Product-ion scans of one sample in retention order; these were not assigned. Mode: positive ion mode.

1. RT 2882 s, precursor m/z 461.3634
| m/z | rel. int. |
|---|---|
| 289.240 | 100 |
| 303.176 | 86 |
| 141.112 | 85 |
| 307.227 | 73 |
| 321.253 | 52 |
| 155.108 | 45 |
| 99.129 | 31 |
| 149.071 | 10 |
| 443.517 | 10 |
| 302.131 | 4 |
| 167.037 | 4 |
| 113.126 | 4 |
| 444.411 | 3 |
| 155.807 | 2 |
| 304.095 | 2 |

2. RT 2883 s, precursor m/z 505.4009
| m/z | rel. int. |
|---|---|
| 487.504 | 100 |
| 449.418 | 23 |
| 497.203 | 16 |
| 488.298 | 14 |
| 407.341 | 13 |
| 417.091 | 12 |
| 447.440 | 11 |
| 283.056 | 8 |
| 445.495 | 7 |
| 469.567 | 7 |
| 281.107 | 6 |
| 432.283 | 5 |
| 448.384 | 5 |
| 489.256 | 4 |
| 401.386 | 4 |
| 235.107 | 4 |
| 373.421 | 3 |
| 193.246 | 3 |
| 477.407 | 3 |
| 446.156 | 3 |
| 329.339 | 3 |
| 253.152 | 3 |
| 428.283 | 3 |
| 237.215 | 3 |
| 209.198 | 3 |
| 433.528 | 3 |
| 159.106 | 2 |
| 173.065 | 2 |

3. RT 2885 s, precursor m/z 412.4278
| m/z | rel. int. |
|---|---|
| 394.480 | 100 |
| 395.453 | 62 |
| 301.258 | 28 |
| 352.425 | 9 |
| 123.136 | 5 |
| 354.205 | 4 |
| 376.430 | 4 |
| 167.140 | 4 |
| 291.307 | 4 |
| 396.384 | 4 |
| 313.331 | 3 |
| 370.273 | 3 |
| 191.207 | 3 |
| 241.280 | 3 |
| 364.717 | 2 |
| 269.278 | 2 |
| 371.270 | 2 |
| 97.905 | 2 |
| 340.307 | 2 |
| 380.431 | 2 |
| 267.188 | 2 |

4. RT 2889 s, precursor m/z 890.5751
| m/z | rel. int. |
|---|---|
| 624.653 | 100 |
| 858.747 | 51 |
| 623.768 | 28 |
| 872.781 | 8 |
| 630.832 | 4 |
| 805.678 | 4 |
| 818.564 | 3 |
| 267.224 | 2 |
| 628.841 | 2 |
| 815.185 | 2 |

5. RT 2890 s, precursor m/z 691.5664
| m/z | rel. int. |
|---|---|
| 184.073 | 100 |
| 185.077 | 28 |
| 186.078 | 12 |

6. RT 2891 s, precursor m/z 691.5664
| m/z | rel. int. |
|---|---|
| 184.109 | 100 |
| 185.090 | 29 |
| 673.721 | 19 |
| 186.053 | 11 |
| 672.700 | 5 |
| 567.640 | 2 |

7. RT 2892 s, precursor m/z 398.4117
| m/z | rel. int. |
|---|---|
| 370.404 | 100 |
| 380.388 | 58 |
| 368.389 | 13 |
| 213.054 | 7 |
| 97.101 | 5 |
| 324.362 | 4 |
| 354.366 | 4 |
| 352.391 | 4 |
| 355.369 | 4 |
| 216.231 | 4 |
| 109.101 | 4 |
| 261.174 | 3 |
| 247.281 | 3 |
| 261.793 | 3 |
| 139.946 | 2 |

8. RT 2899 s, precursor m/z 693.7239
| m/z | rel. int. |
|---|---|
| 184.118 | 100 |
| 569.589 | 33 |
| 185.170 | 25 |
| 675.678 | 24 |
| 355.348 | 15 |
| 637.562 | 14 |
| 570.661 | 9 |
| 186.200 | 7 |
| 676.647 | 6 |
| 635.559 | 6 |
| 617.638 | 5 |
| 658.787 | 5 |
| 341.348 | 4 |
| 684.917 | 3 |
| 610.977 | 3 |
| 657.786 | 3 |
| 661.646 | 3 |
| 405.868 | 3 |
| 563.452 | 3 |
| 547.714 | 3 |
| 605.703 | 2 |
| 616.891 | 2 |
| 619.746 | 2 |
| 409.443 | 2 |

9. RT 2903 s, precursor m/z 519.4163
| m/z | rel. int. |
|---|---|
| 501.569 | 100 |
| 502.589 | 21 |
| 483.512 | 18 |
| 459.502 | 17 |
| 463.453 | 11 |
| 461.532 | 9 |
| 503.291 | 8 |
| 281.264 | 7 |
| 487.521 | 6 |
| 151.182 | 5 |
| 510.798 | 4 |
| 403.099 | 4 |
| 137.160 | 4 |
| 443.762 | 4 |
| 417.486 | 4 |
| 491.681 | 4 |
| 301.007 | 3 |
| 473.526 | 3 |
| 387.392 | 3 |
| 295.364 | 3 |
| 475.407 | 3 |
| 377.940 | 3 |
| 484.382 | 3 |
| 371.355 | 2 |
| 476.503 | 2 |
| 341.334 | 2 |
| 216.208 | 2 |
| 489.524 | 2 |

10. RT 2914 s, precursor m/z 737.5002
| m/z | rel. int. |
|---|---|
| 596.648 | 100 |
| 184.079 | 12 |
| 595.723 | 9 |
| 719.787 | 2 |
| 678.775 | 2 |

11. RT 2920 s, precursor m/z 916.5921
| m/z | rel. int. |
|---|---|
| 650.691 | 100 |
| 884.781 | 45 |
| 287.126 | 40 |
| 649.735 | 34 |
| 310.110 | 31 |
| 898.963 | 19 |
| 857.720 | 19 |
| 831.815 | 18 |
| 856.955 | 10 |
| 900.009 | 10 |
| 469.560 | 10 |
| 607.862 | 8 |
| 470.394 | 8 |
| 731.730 | 8 |
| 831.129 | 8 |
| 752.797 | 7 |
| 829.752 | 7 |
| 623.728 | 7 |
| 263.168 | 6 |
| 858.746 | 6 |
| 728.711 | 6 |
| 776.784 | 5 |
| 898.027 | 5 |
| 843.766 | 5 |
| 832.695 | 5 |
| 815.983 | 5 |
| 712.939 | 4 |
| 881.816 | 4 |

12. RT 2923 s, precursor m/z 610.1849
| m/z | rel. int. |
|---|---|
| 355.070 | 100 |
| 285.010 | 28 |
| 221.084 | 23 |
| 299.062 | 21 |
| 149.045 | 17 |
| 239.095 | 16 |
| 281.051 | 13 |
| 400.984 | 11 |
| 415.036 | 10 |
| 418.995 | 8 |
| 167.055 | 6 |
| 344.976 | 5 |
| 266.999 | 3 |
| 225.043 | 3 |
| 489.055 | 2 |

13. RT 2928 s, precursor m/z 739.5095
| m/z | rel. int. |
|---|---|
| 184.073 | 100 |
| 185.077 | 14 |
| 155.010 | 8 |
| 680.438 | 8 |
| 556.443 | 6 |
| 211.036 | 6 |
| 598.487 | 4 |
| 624.388 | 3 |
| 265.254 | 3 |
| 608.667 | 2 |

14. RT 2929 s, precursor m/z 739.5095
| m/z | rel. int. |
|---|---|
| 680.555 | 100 |
| 679.580 | 54 |
| 598.676 | 33 |
| 184.018 | 31 |
| 721.798 | 22 |
| 556.583 | 9 |
| 681.674 | 7 |
| 603.695 | 6 |
| 597.680 | 6 |
| 607.567 | 6 |
| 720.885 | 6 |
| 703.688 | 6 |
| 705.102 | 6 |
| 608.780 | 5 |
| 663.668 | 4 |
| 709.770 | 4 |
| 665.566 | 3 |
| 596.585 | 3 |
| 457.438 | 3 |
| 722.795 | 3 |
| 321.305 | 3 |
| 185.073 | 3 |
| 547.574 | 2 |
| 695.760 | 2 |
| 401.438 | 2 |
| 707.559 | 2 |
| 696.703 | 2 |
| 536.937 | 2 |

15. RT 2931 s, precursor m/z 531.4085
| m/z | rel. int. |
|---|---|
| 345.274 | 100 |
| 513.538 | 66 |
| 273.229 | 44 |
| 291.245 | 32 |
| 111.141 | 5 |
| 475.494 | 5 |
| 512.664 | 4 |
| 167.139 | 4 |
| 346.082 | 3 |
| 363.282 | 2 |
| 514.422 | 2 |

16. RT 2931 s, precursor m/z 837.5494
| m/z | rel. int. |
|---|---|
| 569.454 | 100 |
| 146.982 | 84 |
| 693.445 | 66 |
| 184.073 | 53 |
| 547.472 | 41 |
| 752.518 | 37 |
| 654.617 | 18 |
| 227.200 | 13 |
| 228.204 | 7 |
| 185.075 | 6 |
| 778.610 | 6 |
| 207.998 | 5 |
| 95.086 | 4 |
| 652.530 | 4 |
| 624.498 | 3 |
| 437.349 | 3 |
| 654.361 | 2 |
| 486.422 | 2 |
| 109.101 | 2 |
| 505.072 | 2 |
| 529.003 | 2 |
| 678.342 | 2 |
| 183.092 | 2 |
| 632.328 | 2 |
| 563.545 | 2 |

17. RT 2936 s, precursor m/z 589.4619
| m/z | rel. int. |
|---|---|
| 571.611 | 100 |
| 531.543 | 61 |
| 339.418 | 22 |
| 529.499 | 16 |
| 533.590 | 13 |
| 265.319 | 10 |
| 313.336 | 9 |
| 515.651 | 8 |
| 572.501 | 8 |
| 570.692 | 8 |
| 513.594 | 7 |
| 477.553 | 6 |
| 501.682 | 5 |
| 283.168 | 5 |
| 553.626 | 5 |
| 500.901 | 5 |
| 557.583 | 5 |
| 149.055 | 5 |
| 307.354 | 5 |
| 532.703 | 4 |
| 341.398 | 4 |
| 543.690 | 4 |
| 530.430 | 4 |
| 545.635 | 4 |
| 485.534 | 4 |
| 163.187 | 4 |
| 473.505 | 4 |
| 547.809 | 3 |

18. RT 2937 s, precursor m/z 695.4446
| m/z | rel. int. |
|---|---|
| 184.073 | 100 |
| 363.171 | 71 |
| 221.153 | 37 |
| 185.077 | 34 |
| 186.078 | 23 |
| 307.109 | 16 |
| 419.233 | 16 |
| 193.159 | 11 |
| 256.235 | 9 |
| 146.982 | 8 |
| 227.201 | 8 |
| 228.204 | 8 |
| 255.231 | 8 |
| 499.261 | 6 |
| 257.238 | 6 |
| 309.279 | 5 |
| 527.252 | 5 |
| 281.247 | 4 |
| 583.315 | 4 |
| 179.143 | 3 |
| 137.096 | 3 |
| 125.000 | 3 |
| 639.380 | 2 |
| 109.101 | 2 |
| 229.208 | 2 |
| 187.080 | 2 |
| 555.326 | 2 |

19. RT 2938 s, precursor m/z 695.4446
| m/z | rel. int. |
|---|---|
| 647.556 | 100 |
| 639.506 | 80 |
| 475.361 | 24 |
| 419.263 | 22 |
| 677.568 | 11 |
| 583.467 | 9 |
| 363.259 | 8 |
| 621.502 | 8 |
| 184.059 | 8 |
| 336.235 | 5 |
| 570.621 | 5 |
| 337.252 | 4 |
| 565.465 | 4 |
| 661.559 | 4 |
| 571.629 | 3 |
| 185.024 | 3 |
| 648.447 | 2 |
| 593.566 | 2 |
| 611.533 | 2 |

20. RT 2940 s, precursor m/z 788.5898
| m/z | rel. int. |
|---|---|
| 603.649 | 100 |
| 184.023 | 46 |
| 730.647 | 32 |
| 729.597 | 22 |
| 647.595 | 21 |
| 770.862 | 14 |
| 602.791 | 10 |
| 771.840 | 10 |
| 601.681 | 9 |
| 703.685 | 7 |
| 769.941 | 7 |
| 604.606 | 6 |
| 745.363 | 6 |
| 575.728 | 4 |
| 605.633 | 4 |
| 478.408 | 3 |
| 728.719 | 3 |
| 652.624 | 3 |
| 701.620 | 3 |
| 477.461 | 2 |
| 524.413 | 2 |
| 526.486 | 2 |

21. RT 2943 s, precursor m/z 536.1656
| m/z | rel. int. |
|---|---|
| 299.062 | 100 |
| 281.051 | 57 |
| 149.045 | 53 |
| 415.037 | 37 |
| 344.976 | 25 |
| 167.055 | 17 |
| 359.029 | 15 |
| 221.084 | 10 |
| 223.063 | 9 |
| 479.234 | 8 |
| 341.018 | 8 |
| 239.095 | 7 |
| 326.966 | 4 |
| 225.043 | 4 |
| 480.238 | 3 |
| 355.070 | 3 |
| 147.066 | 2 |
| 423.172 | 2 |

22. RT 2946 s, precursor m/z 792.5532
| m/z | rel. int. |
|---|---|
| 184.104 | 100 |
| 733.620 | 58 |
| 609.484 | 10 |
| 705.672 | 7 |
| 774.843 | 6 |
| 651.734 | 6 |
| 607.825 | 5 |
| 734.684 | 3 |
| 490.549 | 2 |
| 524.520 | 2 |

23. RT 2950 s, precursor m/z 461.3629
| m/z | rel. int. |
|---|---|
| 289.243 | 100 |
| 303.203 | 84 |
| 155.136 | 53 |
| 141.127 | 52 |
| 307.257 | 32 |
| 321.250 | 26 |
| 99.095 | 23 |
| 149.044 | 7 |
| 302.083 | 5 |

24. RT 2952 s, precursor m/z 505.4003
| m/z | rel. int. |
|---|---|
| 487.538 | 100 |
| 497.121 | 26 |
| 445.527 | 18 |
| 459.544 | 12 |
| 449.396 | 12 |
| 469.667 | 8 |
| 281.139 | 8 |
| 343.134 | 6 |
| 283.181 | 6 |
| 447.538 | 6 |
| 393.397 | 5 |
| 488.735 | 5 |
| 219.157 | 5 |
| 444.545 | 4 |
| 181.182 | 4 |
| 323.389 | 4 |
| 431.461 | 4 |
| 291.161 | 4 |
| 443.885 | 4 |
| 418.384 | 4 |
| 333.408 | 4 |
| 482.763 | 4 |
| 223.202 | 4 |
| 357.311 | 4 |
| 417.089 | 4 |
| 377.396 | 3 |
| 209.120 | 3 |
| 285.212 | 3 |

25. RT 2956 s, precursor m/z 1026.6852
| m/z | rel. int. |
|---|---|
| 1008.825 | 100 |
| 1009.815 | 20 |
| 255.118 | 18 |
| 522.717 | 18 |
| 521.743 | 15 |
| 991.991 | 11 |
| 978.450 | 8 |
| 898.560 | 8 |
| 498.500 | 8 |
| 967.158 | 8 |
| 994.867 | 8 |
| 864.953 | 7 |
| 227.269 | 7 |
| 787.877 | 7 |
| 845.818 | 7 |
| 674.562 | 6 |
| 971.333 | 6 |
| 847.074 | 5 |
| 684.892 | 5 |
| 520.699 | 5 |
| 922.623 | 5 |
| 731.049 | 5 |
| 991.255 | 5 |
| 594.191 | 5 |
| 678.320 | 5 |
| 540.675 | 4 |
| 614.508 | 4 |
| 740.732 | 4 |

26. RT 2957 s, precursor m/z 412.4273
| m/z | rel. int. |
|---|---|
| 395.448 | 100 |
| 300.905 | 95 |
| 366.419 | 20 |
| 351.414 | 10 |
| 323.356 | 9 |
| 301.952 | 9 |
| 396.342 | 9 |
| 354.313 | 8 |
| 111.031 | 7 |
| 313.316 | 7 |
| 193.194 | 7 |
| 353.400 | 7 |
| 216.266 | 6 |
| 283.266 | 6 |
| 282.333 | 6 |
| 271.019 | 5 |
| 339.378 | 5 |
| 368.378 | 5 |
| 311.333 | 4 |
| 205.242 | 4 |
| 370.351 | 4 |
| 293.353 | 4 |
| 284.293 | 4 |
| 280.334 | 4 |
| 325.240 | 4 |
| 237.274 | 4 |
| 250.241 | 3 |

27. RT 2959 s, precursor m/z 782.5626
| m/z | rel. int. |
|---|---|
| 184.050 | 100 |
| 185.021 | 22 |
| 723.621 | 15 |
| 641.742 | 11 |
| 186.037 | 8 |
| 764.645 | 4 |
| 695.609 | 3 |
| 599.599 | 3 |
| 597.691 | 3 |

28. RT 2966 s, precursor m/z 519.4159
| m/z | rel. int. |
|---|---|
| 501.563 | 100 |
| 502.594 | 16 |
| 503.310 | 13 |
| 483.579 | 10 |
| 463.518 | 9 |
| 459.385 | 8 |
| 281.178 | 8 |
| 487.590 | 7 |
| 510.952 | 7 |
| 477.655 | 6 |
| 435.524 | 5 |
| 297.255 | 4 |
| 491.416 | 4 |
| 460.959 | 4 |
| 213.217 | 4 |
| 500.427 | 4 |
| 484.424 | 4 |
| 384.970 | 3 |
| 475.428 | 3 |
| 340.959 | 3 |
| 402.921 | 3 |
| 271.219 | 3 |
| 151.073 | 3 |
| 488.418 | 3 |
| 485.516 | 3 |
| 249.302 | 3 |
| 429.527 | 3 |
| 236.295 | 3 |

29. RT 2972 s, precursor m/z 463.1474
| m/z | rel. int. |
|---|---|
| 360.029 | 100 |
| 342.019 | 49 |
| 359.028 | 34 |
| 430.091 | 23 |
| 341.015 | 21 |
| 149.045 | 19 |
| 184.072 | 15 |
| 123.116 | 12 |
| 109.102 | 11 |
| 359.441 | 8 |
| 434.120 | 7 |
| 159.859 | 7 |
| 144.993 | 6 |
| 356.687 | 6 |

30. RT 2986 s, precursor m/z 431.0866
| m/z | rel. int. |
|---|---|
| 361.026 | 100 |
| 343.015 | 45 |
| 431.087 | 24 |
| 149.045 | 22 |
| 359.028 | 18 |
| 360.029 | 17 |
| 98.984 | 15 |
| 341.018 | 8 |
| 151.041 | 8 |
| 342.018 | 8 |
| 167.055 | 7 |
| 208.953 | 7 |
| 150.044 | 3 |
| 225.043 | 3 |
| 210.950 | 3 |
| 227.039 | 3 |
| 169.052 | 2 |
| 201.127 | 2 |

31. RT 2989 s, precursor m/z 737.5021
| m/z | rel. int. |
|---|---|
| 184.073 | 100 |
| 554.490 | 79 |
| 678.482 | 33 |
| 185.077 | 17 |
| 661.437 | 15 |
| 605.375 | 12 |
| 639.434 | 10 |
| 146.981 | 8 |
| 596.480 | 6 |
| 324.971 | 6 |
| 280.732 | 5 |
| 463.791 | 5 |
| 207.948 | 5 |
| 462.432 | 5 |
| 227.202 | 5 |
| 115.958 | 5 |
| 97.955 | 5 |
| 106.071 | 5 |
| 304.826 | 5 |
| 147.821 | 5 |
| 613.713 | 4 |
| 128.114 | 4 |

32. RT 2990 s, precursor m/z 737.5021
| m/z | rel. int. |
|---|---|
| 678.667 | 100 |
| 679.642 | 77 |
| 552.680 | 42 |
| 639.734 | 19 |
| 596.629 | 18 |
| 719.801 | 15 |
| 184.082 | 15 |
| 677.596 | 11 |
| 551.868 | 7 |
| 554.616 | 7 |
| 693.527 | 5 |
| 691.704 | 5 |
| 720.921 | 4 |
| 680.961 | 4 |
| 625.728 | 4 |
| 719.139 | 3 |
| 662.825 | 3 |
| 613.747 | 3 |
| 255.294 | 3 |
| 681.915 | 3 |
| 650.619 | 3 |
| 569.442 | 3 |
| 549.457 | 3 |
| 453.326 | 3 |
| 185.113 | 3 |
| 702.868 | 3 |
| 624.748 | 3 |
| 663.609 | 2 |

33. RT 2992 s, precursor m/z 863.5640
| m/z | rel. int. |
|---|---|
| 778.735 | 100 |
| 678.801 | 71 |
| 577.705 | 38 |
| 845.834 | 37 |
| 603.708 | 29 |
| 831.792 | 28 |
| 581.517 | 17 |
| 732.721 | 16 |
| 803.565 | 16 |
| 731.826 | 13 |
| 845.183 | 11 |
| 805.803 | 10 |
| 650.663 | 10 |
| 776.661 | 10 |
| 722.051 | 9 |
| 846.851 | 9 |
| 287.307 | 8 |
| 677.832 | 7 |
| 769.949 | 7 |
| 777.752 | 7 |
| 825.057 | 6 |
| 787.824 | 6 |
| 800.716 | 6 |
| 597.793 | 6 |
| 527.636 | 6 |
| 518.687 | 5 |
| 804.598 | 5 |
| 608.683 | 5 |

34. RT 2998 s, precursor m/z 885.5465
| m/z | rel. int. |
|---|---|
| 282.996 | 100 |
| 625.636 | 69 |
| 603.626 | 50 |
| 643.696 | 8 |
| 265.011 | 3 |
| 283.818 | 2 |
| 867.743 | 2 |

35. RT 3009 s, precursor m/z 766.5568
| m/z | rel. int. |
|---|---|
| 625.620 | 100 |
| 749.728 | 34 |
| 679.539 | 32 |
| 184.032 | 16 |
| 748.680 | 13 |
| 375.389 | 5 |
| 581.749 | 5 |
| 708.679 | 5 |
| 707.616 | 4 |
| 579.679 | 4 |
| 503.477 | 3 |
| 706.620 | 2 |
| 626.568 | 2 |
| 580.762 | 2 |
| 623.774 | 2 |
| 514.517 | 2 |

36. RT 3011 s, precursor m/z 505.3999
| m/z | rel. int. |
|---|---|
| 487.547 | 100 |
| 488.487 | 18 |
| 497.056 | 18 |
| 417.311 | 13 |
| 469.546 | 10 |
| 343.234 | 10 |
| 429.419 | 9 |
| 449.540 | 8 |
| 209.173 | 8 |
| 447.701 | 7 |
| 283.253 | 7 |
| 315.216 | 6 |
| 281.077 | 6 |
| 282.092 | 5 |
| 446.652 | 5 |
| 470.671 | 4 |
| 482.000 | 4 |
| 334.379 | 4 |
| 253.274 | 4 |
| 373.270 | 4 |
| 347.411 | 4 |
| 271.201 | 4 |
| 284.164 | 4 |
| 221.126 | 4 |
| 459.301 | 4 |
| 211.225 | 4 |
| 503.882 | 4 |
| 223.044 | 4 |

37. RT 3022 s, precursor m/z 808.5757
| m/z | rel. int. |
|---|---|
| 184.005 | 100 |
| 185.002 | 25 |
| 650.655 | 11 |
| 649.639 | 10 |
| 621.568 | 8 |
| 186.016 | 7 |
| 623.682 | 7 |
| 537.447 | 5 |
| 678.681 | 5 |
| 790.671 | 4 |
| 762.773 | 4 |
| 666.592 | 3 |

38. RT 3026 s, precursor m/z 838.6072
| m/z | rel. int. |
|---|---|
| 653.697 | 100 |
| 625.667 | 26 |
| 697.719 | 21 |
| 652.728 | 11 |
| 820.805 | 7 |
| 651.669 | 6 |
| 184.117 | 6 |
| 654.544 | 3 |
| 778.703 | 3 |
| 629.773 | 3 |
| 780.819 | 3 |
| 821.833 | 2 |
| 720.600 | 2 |

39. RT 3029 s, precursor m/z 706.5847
| m/z | rel. int. |
|---|---|
| 184.061 | 100 |
| 185.045 | 32 |
| 186.048 | 17 |
| 688.729 | 12 |
| 687.770 | 7 |
| 187.057 | 3 |

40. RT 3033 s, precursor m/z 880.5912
| m/z | rel. int. |
|---|---|
| 184.020 | 100 |
| 625.717 | 48 |
| 862.866 | 29 |
| 822.748 | 22 |
| 863.829 | 16 |
| 848.736 | 13 |
| 804.771 | 10 |
| 624.764 | 9 |
| 768.634 | 8 |
| 577.670 | 6 |
| 821.796 | 6 |
| 609.750 | 6 |
| 762.652 | 5 |
| 767.906 | 5 |
| 756.800 | 5 |
| 227.194 | 5 |
| 603.561 | 5 |
| 568.639 | 5 |
| 820.740 | 4 |
| 778.827 | 4 |
| 550.543 | 4 |
| 585.887 | 4 |
| 700.204 | 4 |
| 662.777 | 4 |
| 583.611 | 4 |
| 502.530 | 4 |
| 436.275 | 4 |
| 614.644 | 4 |

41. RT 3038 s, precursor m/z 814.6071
| m/z | rel. int. |
|---|---|
| 629.786 | 100 |
| 627.646 | 44 |
| 283.251 | 26 |
| 796.907 | 26 |
| 601.697 | 24 |
| 673.695 | 23 |
| 184.083 | 19 |
| 628.737 | 19 |
| 755.638 | 12 |
| 756.875 | 11 |
| 797.843 | 10 |
| 703.777 | 10 |
| 704.784 | 5 |
| 805.827 | 4 |
| 672.708 | 4 |
| 672.011 | 3 |
| 687.622 | 3 |
| 782.920 | 3 |
| 754.698 | 3 |
| 702.683 | 3 |
| 284.215 | 3 |
| 694.446 | 2 |
| 530.495 | 2 |
| 456.199 | 2 |
| 185.142 | 2 |
| 555.751 | 2 |
| 777.158 | 2 |
| 768.356 | 2 |

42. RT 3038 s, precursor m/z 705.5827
| m/z | rel. int. |
|---|---|
| 184.073 | 100 |
| 185.077 | 26 |
| 186.078 | 10 |
| 125.000 | 2 |

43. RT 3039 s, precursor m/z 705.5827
| m/z | rel. int. |
|---|---|
| 184.055 | 100 |
| 185.002 | 24 |
| 686.679 | 11 |
| 687.731 | 10 |
| 186.037 | 6 |

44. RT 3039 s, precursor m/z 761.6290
| m/z | rel. int. |
|---|---|
| 184.074 | 100 |
| 576.786 | 76 |
| 743.860 | 40 |
| 185.083 | 25 |
| 506.366 | 24 |
| 505.291 | 20 |
| 281.195 | 17 |
| 430.249 | 16 |
| 431.216 | 16 |
| 282.174 | 16 |
| 283.183 | 12 |
| 432.219 | 12 |
| 620.798 | 11 |
| 663.840 | 10 |
| 429.251 | 9 |
| 284.086 | 8 |
| 703.812 | 6 |
| 718.695 | 6 |
| 731.867 | 6 |
| 504.212 | 6 |
| 417.103 | 6 |
| 743.080 | 6 |
| 359.184 | 5 |
| 611.089 | 5 |
| 520.875 | 5 |
| 702.761 | 5 |
| 575.733 | 5 |
| 357.308 | 4 |

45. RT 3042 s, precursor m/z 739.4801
| m/z | rel. int. |
|---|---|
| 184.073 | 100 |
| 598.490 | 14 |
| 185.077 | 11 |
| 340.321 | 9 |
| 311.258 | 6 |
| 312.261 | 5 |
| 641.437 | 2 |

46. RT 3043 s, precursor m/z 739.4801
| m/z | rel. int. |
|---|---|
| 598.614 | 100 |
| 184.047 | 15 |
| 597.580 | 11 |
| 722.564 | 7 |
| 641.675 | 6 |
| 647.653 | 5 |
| 721.798 | 4 |
| 185.039 | 3 |
| 608.881 | 2 |

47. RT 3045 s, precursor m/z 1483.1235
| m/z | rel. int. |
|---|---|
| 963.814 | 100 |
| 780.731 | 85 |
| 703.768 | 51 |
| 794.771 | 9 |
| 685.795 | 3 |
| 717.768 | 2 |

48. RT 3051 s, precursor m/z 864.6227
| m/z | rel. int. |
|---|---|
| 846.773 | 100 |
| 679.817 | 58 |
| 806.784 | 24 |
| 651.750 | 20 |
| 522.609 | 15 |
| 521.736 | 14 |
| 847.776 | 10 |
| 832.837 | 9 |
| 184.107 | 8 |
| 520.724 | 8 |
| 804.782 | 6 |
| 540.722 | 5 |
| 609.766 | 5 |
| 678.863 | 5 |
| 837.028 | 5 |
| 770.705 | 4 |
| 733.822 | 4 |
| 756.224 | 4 |
| 620.846 | 4 |
| 846.109 | 3 |
| 604.573 | 3 |
| 594.618 | 3 |
| 803.652 | 3 |
| 580.632 | 3 |
| 732.938 | 2 |
| 507.390 | 2 |
| 629.630 | 2 |
| 564.618 | 2 |

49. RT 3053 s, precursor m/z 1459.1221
| m/z | rel. int. |
|---|---|
| 939.779 | 100 |
| 756.673 | 80 |
| 703.705 | 48 |
| 770.740 | 7 |
| 717.755 | 3 |

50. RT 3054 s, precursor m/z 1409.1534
| m/z | rel. int. |
|---|---|
| 704.731 | 100 |
| 705.732 | 98 |
| 888.826 | 75 |
| 887.828 | 68 |
| 703.741 | 60 |
| 889.766 | 50 |
| 706.710 | 40 |
| 886.814 | 25 |
| 719.729 | 5 |
| 718.766 | 4 |
| 686.718 | 3 |
| 717.818 | 3 |
| 720.762 | 3 |
| 687.666 | 3 |
| 685.740 | 2 |

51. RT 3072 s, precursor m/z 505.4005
| m/z | rel. int. |
|---|---|
| 487.552 | 100 |
| 475.657 | 54 |
| 488.677 | 18 |
| 497.133 | 16 |
| 459.562 | 10 |
| 417.221 | 7 |
| 445.459 | 7 |
| 449.480 | 6 |
| 281.216 | 5 |
| 401.431 | 5 |
| 447.499 | 5 |
| 227.249 | 5 |
| 151.112 | 5 |
| 361.758 | 4 |
| 429.396 | 4 |
| 249.170 | 4 |
| 418.507 | 3 |
| 323.398 | 3 |
| 463.518 | 3 |
| 391.359 | 3 |
| 123.131 | 3 |
| 263.296 | 3 |
| 461.419 | 3 |
| 448.354 | 3 |
| 496.403 | 3 |
| 357.223 | 3 |
| 251.205 | 2 |
| 223.127 | 2 |

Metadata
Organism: Homo sapiens
Instrument: LTQ Orbitrap Velos
Time: 48 h
Method: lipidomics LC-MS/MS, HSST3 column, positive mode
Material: primary lung fibroblasts
Treatment: icMERS-CoV infection
Data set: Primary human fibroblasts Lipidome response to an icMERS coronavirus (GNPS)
